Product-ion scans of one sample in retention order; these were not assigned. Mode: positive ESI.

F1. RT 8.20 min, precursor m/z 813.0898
faint (0-10%) at m/z 264.2608 / 431.4043 / 632.6169 / 632.6372 / 650.6426 / 753.1859 / 788.6650.
moderate (10-40%) at m/z 753.5345.
intense (40-100%) at m/z 184.0749.

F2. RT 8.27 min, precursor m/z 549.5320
faint (0-10%) at m/z 108.0527 / 163.1115 / 164.1138 / 168.0729 / 205.1225.
moderate (10-40%) at m/z 107.0489 / 149.0595 / 150.0624 / 167.0698 / 419.3510 / 475.4130 / 532.4792.
intense (40-100%) at m/z 420.3542 / 476.4175.

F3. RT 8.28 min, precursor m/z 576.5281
faint (0-10%) at m/z 89.0610 / 102.1264 / 133.0890 / 233.1879 / 277.2165 / 315.1998 / 321.2437 / 353.2122 / 447.2726 / 559.4108 / 559.4426 / 574.6795.
moderate (10-40%) at m/z 559.3826.
intense (40-100%) at m/z 576.5315.

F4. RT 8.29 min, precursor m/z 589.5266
faint (0-10%) at m/z 221.1149 / 221.1274 / 313.2345 / 370.3495 / 370.3698 / 572.4367.
moderate (10-40%) at m/z 59.0627.
intense (40-100%) at m/z 589.5302.

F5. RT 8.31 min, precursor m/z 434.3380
faint (0-10%) at m/z 59.0563 / 162.9414.
moderate (10-40%) at m/z 278.2876 / 425.3235 / 425.3459.
intense (40-100%) at m/z 434.3381.

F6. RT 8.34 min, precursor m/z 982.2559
faint (0-10%) at m/z 223.0611 / 266.9981 / 281.0499 / 297.0845 / 341.0155 / 415.0356 / 429.0884 / 445.1180 / 503.1071 / 519.1374 / 521.1146.
moderate (10-40%) at m/z 355.0688 / 371.1008.
intense (40-100%) at m/z 982.2527.

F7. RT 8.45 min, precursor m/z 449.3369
intense (40-100%) at m/z 59.0628 / 449.3404.

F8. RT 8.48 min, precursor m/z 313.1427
faint (0-10%) at m/z 65.0402 / 149.0463 / 239.0812 / 269.0386.
moderate (10-40%) at m/z 205.0851.
intense (40-100%) at m/z 91.0561 / 149.0234 / 313.1422.

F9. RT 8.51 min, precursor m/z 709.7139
faint (0-10%) at m/z 236.2343 / 264.2660 / 586.5844 / 586.6067 / 622.6122 / 670.6219 / 692.4976.
moderate (10-40%) at m/z 88.1128 / 604.5978.
intense (40-100%) at m/z 709.7124.

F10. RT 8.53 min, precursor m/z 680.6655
moderate (10-40%) at m/z 369.3545 / 409.3296 / 435.3475 / 463.3810 / 519.4293 / 547.4684 / 603.5344 / 607.3959.
intense (40-100%) at m/z 381.2980 / 383.3138 / 407.3141 / 575.5013 / 663.4531 / 680.6599.

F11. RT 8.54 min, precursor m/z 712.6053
faint (0-10%) at m/z 88.1116 / 267.2693 / 411.3153 / 605.5277 / 694.6318 / 694.6634.
moderate (10-40%) at m/z 339.2890 / 369.3502 / 413.3305 / 605.5518.
intense (40-100%) at m/z 677.5719 / 712.5984.

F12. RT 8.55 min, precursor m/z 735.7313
faint (0-10%) at m/z 262.2477 / 264.2700 / 282.2826 / 339.2939 / 612.6015 / 612.6337 / 636.6059 / 636.6364 / 648.6228 / 648.6726 / 718.5239.
moderate (10-40%) at m/z 88.1134 / 630.6125.
intense (40-100%) at m/z 735.7337.

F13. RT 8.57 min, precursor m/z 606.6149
faint (0-10%) at m/z 284.2914 / 340.3582 / 604.6756.
moderate (10-40%) at m/z 266.2832 / 588.6052.
intense (40-100%) at m/z 606.6127.

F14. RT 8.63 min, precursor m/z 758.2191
faint (0-10%) at m/z 147.0648 / 207.0313 / 221.0836 / 266.9984 / 295.1019 / 326.9661 / 355.0685 / 415.0367 / 755.8000.
moderate (10-40%) at m/z 281.0508 / 341.0176 / 429.0878 / 503.1065.
intense (40-100%) at m/z 758.2191.

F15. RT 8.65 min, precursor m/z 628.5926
faint (0-10%) at m/z 355.3252 / 369.3326 / 383.3167 / 411.3511 / 439.3799 / 467.3880 / 467.4080 / 610.6171.
moderate (10-40%) at m/z 327.2913 / 341.3013.
intense (40-100%) at m/z 593.5518 / 628.5971.

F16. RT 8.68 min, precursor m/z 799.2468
faint (0-10%) at m/z 59.0614 / 59.0674 / 149.0259 / 149.0407 / 391.2795 / 391.2936 / 392.2794 / 739.5781.
intense (40-100%) at m/z 799.2470.

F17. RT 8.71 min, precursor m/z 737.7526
faint (0-10%) at m/z 59.0639 / 264.2665 / 418.3264 / 579.5283 / 619.6229 / 636.6247 / 637.6365 / 638.6344 / 650.6365.
moderate (10-40%) at m/z 102.1285 / 618.6121 / 620.6209 / 702.5814.
intense (40-100%) at m/z 737.7474.

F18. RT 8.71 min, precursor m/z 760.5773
faint (0-10%) at m/z 147.0690 / 281.0538 / 283.0470 / 342.0157 / 364.2970 / 417.0227 / 505.1140 / 658.6098 / 659.6147 / 740.5892 / 742.5687 / 743.5496.
moderate (10-40%) at m/z 184.0741.
intense (40-100%) at m/z 760.5866.

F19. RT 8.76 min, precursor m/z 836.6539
faint (0-10%) at m/z 361.2690 / 519.4241 / 519.4529 / 521.4624 / 573.4847 / 601.4885 / 601.5141 / 695.6113 / 801.6584 / 818.7087 / 819.7328.
moderate (10-40%) at m/z 476.3809 / 801.6870.
intense (40-100%) at m/z 836.6486.

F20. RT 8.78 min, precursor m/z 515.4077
faint (0-10%) at m/z 55.0186 / 55.0225 / 102.1266 / 125.1103 / 161.0173 / 395.2586 / 414.2712 / 437.2060 / 455.2225 / 455.2332.
moderate (10-40%) at m/z 88.1138 / 143.0157 / 329.2164.
intense (40-100%) at m/z 515.4116.

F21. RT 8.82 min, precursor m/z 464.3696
faint (0-10%) at m/z 88.1094 / 343.0154.
moderate (10-40%) at m/z 88.1187 / 102.1239 / 207.0323 / 341.0126 / 342.0090 / 346.1954 / 431.0630 / 447.1100 / 447.1443.
intense (40-100%) at m/z 74.0996 / 464.3674.

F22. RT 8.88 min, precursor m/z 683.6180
faint (0-10%) at m/z 412.3560 / 437.3685 / 466.3941 / 494.4213 / 549.4872 / 665.6635.
moderate (10-40%) at m/z 438.3653 / 550.4886 / 577.5198.
intense (40-100%) at m/z 383.3157 / 384.3186 / 409.3314 / 410.3350 / 578.5225.

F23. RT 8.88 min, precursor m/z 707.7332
faint (0-10%) at m/z 88.1231.
moderate (10-40%) at m/z 88.1148 / 409.3279 / 409.3750 / 461.3649 / 468.4236 / 524.4738 / 578.5191 / 672.6083 / 689.6741.
intense (40-100%) at m/z 707.7411.

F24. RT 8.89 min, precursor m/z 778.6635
faint (0-10%) at m/z 88.1138 / 209.0117 / 221.0481 / 461.2900 / 519.4454 / 547.4659 / 575.5056 / 672.6265 / 713.5717 / 725.6050 / 761.6304.
moderate (10-40%) at m/z 473.3297.
intense (40-100%) at m/z 743.6214 / 778.6750.

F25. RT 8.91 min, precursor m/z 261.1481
faint (0-10%) at m/z 99.9926 / 159.0025 / 159.0461 / 159.9999 / 200.0595.
moderate (10-40%) at m/z 99.9807 / 140.0012 / 140.9959 / 141.0397 / 159.0303 / 160.0389 / 226.1212 / 261.1506.
intense (40-100%) at m/z 98.9756.

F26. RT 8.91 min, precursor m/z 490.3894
faint (0-10%) at m/z 83.0923 / 149.0204.
moderate (10-40%) at m/z 391.2753.
intense (40-100%) at m/z 100.1134 / 490.3869.

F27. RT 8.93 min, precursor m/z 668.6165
faint (0-10%) at m/z 264.2652 / 341.3102 / 367.3219 / 395.3429 / 633.5020 / 651.5898.
moderate (10-40%) at m/z 339.2863 / 369.3358 / 668.6125.
intense (40-100%) at m/z 633.5772.

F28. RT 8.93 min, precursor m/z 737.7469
faint (0-10%) at m/z 264.2684 / 431.2816 / 614.6288 / 650.6442 / 684.5728 / 702.5718 / 735.4173.
moderate (10-40%) at m/z 88.1131 / 632.6299.
intense (40-100%) at m/z 737.7459.

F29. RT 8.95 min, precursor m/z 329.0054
faint (0-10%) at m/z 251.0007.
moderate (10-40%) at m/z 174.9910 / 176.9896.
intense (40-100%) at m/z 98.9837 / 252.9941 / 329.0022.

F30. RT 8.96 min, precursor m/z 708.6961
faint (0-10%) at m/z 263.2397 / 491.4045 / 519.4418 / 521.4544.
moderate (10-40%) at m/z 59.0627 / 437.3593 / 463.3792 / 547.4680 / 603.5334.
intense (40-100%) at m/z 409.3292 / 411.3454 / 435.3459 / 575.4997 / 708.6927.

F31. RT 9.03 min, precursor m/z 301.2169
faint (0-10%) at m/z 131.0851 / 132.9366 / 143.0906 / 157.1052 / 173.1360 / 189.0021 / 198.9868 / 222.9156 / 241.0323 / 265.1933.
moderate (10-40%) at m/z 240.9868 / 284.1792.
intense (40-100%) at m/z 180.9798 / 301.2167.

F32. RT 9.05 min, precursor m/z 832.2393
faint (0-10%) at m/z 147.0656 / 207.0313 / 221.0838 / 266.9978 / 341.0163 / 400.9810 / 415.0360 / 429.0885 / 503.1071 / 577.1239 / 815.2155.
moderate (10-40%) at m/z 281.0507 / 355.0701.
intense (40-100%) at m/z 832.2388.

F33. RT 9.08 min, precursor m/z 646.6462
faint (0-10%) at m/z 244.2154 / 252.2684 / 266.2830 / 282.2802 / 292.2972 / 296.2910 / 368.3297 / 369.3466 / 370.3549 / 616.6425 / 628.6390.
moderate (10-40%) at m/z 264.2676 / 278.2830.
intense (40-100%) at m/z 646.6445.

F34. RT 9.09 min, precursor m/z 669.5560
faint (0-10%) at m/z 147.1199 / 149.1302 / 161.1315 / 175.1464 / 187.1537 / 243.2147 / 257.2268 / 283.2071 / 287.2713 / 301.2199 / 409.3768 / 634.5710.
intense (40-100%) at m/z 369.3531 / 669.5605.

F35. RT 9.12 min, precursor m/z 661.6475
faint (0-10%) at m/z 293.2042 / 346.3352 / 360.3541 / 369.3496 / 624.6382 / 644.6100.
intense (40-100%) at m/z 626.6135.

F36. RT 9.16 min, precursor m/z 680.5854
faint (0-10%) at m/z 149.1335 / 161.1325 / 233.2244 / 365.3210 / 367.3273 / 367.3427 / 495.2698 / 551.3276 / 662.6772 / 662.7042.
moderate (10-40%) at m/z 607.3900 / 645.5592 / 663.4547.
intense (40-100%) at m/z 369.3511.

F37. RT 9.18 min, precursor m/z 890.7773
faint (0-10%) at m/z 261.2194 / 601.5118 / 837.7230 / 872.7734 / 873.7371.
moderate (10-40%) at m/z 573.4871 / 575.5027 / 577.5171 / 599.5018.
intense (40-100%) at m/z 855.7388 / 890.7690.

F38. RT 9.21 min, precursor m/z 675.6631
faint (0-10%) at m/z 658.6396.
moderate (10-40%) at m/z 675.6649.
intense (40-100%) at m/z 360.3516 / 640.6274.

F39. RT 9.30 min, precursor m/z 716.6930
faint (0-10%) at m/z 88.1133 / 282.2721 / 459.3510 / 575.4947 / 714.4147.
moderate (10-40%) at m/z 59.0631.
intense (40-100%) at m/z 716.6900.

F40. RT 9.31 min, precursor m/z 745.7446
faint (0-10%) at m/z 88.0767 / 319.2229 / 448.3865 / 679.6047 / 679.6176 / 680.6078 / 687.5312 / 687.5658 / 727.7424 / 743.3582.
intense (40-100%) at m/z 88.1127 / 745.7402.

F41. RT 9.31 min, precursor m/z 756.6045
faint (0-10%) at m/z 397.2957 / 416.3124 / 636.5338 / 696.6718.
moderate (10-40%) at m/z 337.2403 / 696.5817.
intense (40-100%) at m/z 756.6021.

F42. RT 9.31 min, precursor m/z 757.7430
faint (0-10%) at m/z 83.0879 / 281.0551 / 397.2986 / 398.2923 / 688.5549 / 696.6002 / 697.6097 / 697.6493.
moderate (10-40%) at m/z 100.1134 / 337.2464 / 338.2434 / 697.5832.
intense (40-100%) at m/z 757.7452.

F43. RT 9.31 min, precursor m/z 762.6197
faint (0-10%) at m/z 263.2357 / 467.4137 / 517.4235 / 547.4710 / 575.5030.
moderate (10-40%) at m/z 463.3762 / 519.4434 / 545.4536 / 745.6257.
intense (40-100%) at m/z 465.3936 / 491.4079 / 573.4852 / 601.5147 / 680.6191.

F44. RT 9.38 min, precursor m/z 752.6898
faint (0-10%) at m/z 454.3991 / 455.3853 / 492.4158 / 493.4165 / 521.4504 / 534.4708 / 549.4819 / 562.4856 / 563.4849 / 563.5098 / 750.2894.
moderate (10-40%) at m/z 88.1129.
intense (40-100%) at m/z 752.6874.

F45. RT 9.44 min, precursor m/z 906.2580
faint (0-10%) at m/z 207.0320 / 221.0844 / 266.9985 / 281.0500 / 295.1030 / 341.0140 / 400.9831 / 415.0376 / 503.1075 / 651.1417 / 889.2314.
moderate (10-40%) at m/z 355.0695 / 429.0870.
intense (40-100%) at m/z 906.2568.

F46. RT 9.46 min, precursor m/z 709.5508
faint (0-10%) at m/z 148.1253 / 161.1283 / 215.1820 / 305.2527 / 341.2099 / 365.3219 / 367.3469 / 368.3363 / 369.3511 / 369.3833 / 707.2770.
moderate (10-40%) at m/z 370.3540 / 674.5909.
intense (40-100%) at m/z 709.5518.

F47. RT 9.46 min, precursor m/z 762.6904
faint (0-10%) at m/z 517.4260 / 521.4583 / 545.4572 / 547.4718 / 745.6296.
moderate (10-40%) at m/z 463.3767 / 465.3927 / 467.4085 / 491.4075 / 549.4883 / 577.5161 / 603.5287.
intense (40-100%) at m/z 489.3930 / 575.5021.

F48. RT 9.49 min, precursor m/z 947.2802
faint (0-10%) at m/z 59.0628 / 100.1163 / 602.5053 / 664.4876 / 665.5031 / 743.5963.
intense (40-100%) at m/z 947.2764.

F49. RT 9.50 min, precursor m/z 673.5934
faint (0-10%) at m/z 135.1174 / 147.1140 / 149.1439 / 161.1283 / 257.2342 / 259.2438 / 287.2768 / 288.2704 / 367.3679 / 369.3842.
moderate (10-40%) at m/z 305.2448 / 367.3317.
intense (40-100%) at m/z 369.3488 / 673.5959.

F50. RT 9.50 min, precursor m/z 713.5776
faint (0-10%) at m/z 183.1740 / 411.3452 / 412.3496 / 551.5052 / 713.5698.
moderate (10-40%) at m/z 467.4091 / 523.4706 / 552.5049.
intense (40-100%) at m/z 439.3751 / 440.3806 / 468.4100 / 495.4391 / 496.4424 / 524.4739.

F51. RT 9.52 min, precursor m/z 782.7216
faint (0-10%) at m/z 184.0726 / 495.4284 / 522.4561 / 523.4658 / 579.5471 / 599.5283 / 723.4935 / 729.6091 / 747.6374 / 765.6601 / 780.2068.
moderate (10-40%) at m/z 88.1130 / 551.5029.
intense (40-100%) at m/z 782.7186.

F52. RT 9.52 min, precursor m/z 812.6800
faint (0-10%) at m/z 149.1341 / 177.1621 / 467.3139 / 525.3923 / 589.5196 / 743.6204.
moderate (10-40%) at m/z 184.0719 / 237.1102 / 467.4101 / 573.4893 / 575.4984 / 777.6080.
intense (40-100%) at m/z 197.0802 / 795.6259.

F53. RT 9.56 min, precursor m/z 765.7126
moderate (10-40%) at m/z 465.3924 / 467.4082 / 492.4109 / 493.4257 / 519.4401 / 521.4564 / 522.4595 / 547.4711 / 576.5060.
intense (40-100%) at m/z 466.3978 / 468.4117 / 494.4269 / 520.4440 / 548.4761.

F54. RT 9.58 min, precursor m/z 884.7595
faint (0-10%) at m/z 587.4683 / 599.5018 / 600.5096 / 601.5167 / 611.4643 / 625.5196 / 849.6915.
moderate (10-40%) at m/z 867.7063.
intense (40-100%) at m/z 573.4838 / 575.5016.

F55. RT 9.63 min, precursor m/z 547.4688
faint (0-10%) at m/z 88.1164 / 193.0192 / 305.1390.
intense (40-100%) at m/z 547.4667.

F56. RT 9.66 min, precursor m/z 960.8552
faint (0-10%) at m/z 623.5026 / 711.5479.
moderate (10-40%) at m/z 88.1116 / 625.5149 / 647.5015 / 661.5299 / 673.5098 / 796.6375 / 925.7791 / 925.8105 / 943.7097 / 943.7492 / 943.8082.
intense (40-100%) at m/z 649.5139.

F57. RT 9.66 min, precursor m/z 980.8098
faint (0-10%) at m/z 221.0835 / 281.0504 / 291.2311 / 341.0190 / 347.2597 / 355.0696 / 356.0695 / 429.0860 / 430.0894 / 503.1044 / 504.1069.
moderate (10-40%) at m/z 655.4923.
intense (40-100%) at m/z 963.7267.

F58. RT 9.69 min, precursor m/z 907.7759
faint (0-10%) at m/z 257.2298 / 267.2101 / 285.2212 / 429.0985 / 603.5171 / 605.5513 / 605.5784 / 623.4989 / 625.5295 / 871.6781 / 871.7128 / 872.7577.
moderate (10-40%) at m/z 822.6644.
intense (40-100%) at m/z 907.7683.

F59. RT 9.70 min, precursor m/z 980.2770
faint (0-10%) at m/z 147.0653 / 207.0311 / 221.0836 / 281.0498 / 295.1032 / 341.0164 / 355.0693 / 369.1198 / 415.0360 / 963.2454 / 963.7252.
moderate (10-40%) at m/z 429.0874 / 503.1068.
intense (40-100%) at m/z 980.2747.

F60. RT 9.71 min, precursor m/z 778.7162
moderate (10-40%) at m/z 473.3253 / 505.4264 / 533.4540 / 535.4708 / 547.4736 / 575.5076 / 589.5175.
intense (40-100%) at m/z 479.4071 / 481.4245 / 493.4258 / 507.4424 / 519.4399 / 561.4877 / 743.6154.

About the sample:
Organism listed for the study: Homo sapiens
Study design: Obese subfertile women underwent a very low energy diet with liquid meal replacement or standard dietary counseling and education. Plasma was profiled before and after the intervention to assess metabolic effects of weight reduction.
Study: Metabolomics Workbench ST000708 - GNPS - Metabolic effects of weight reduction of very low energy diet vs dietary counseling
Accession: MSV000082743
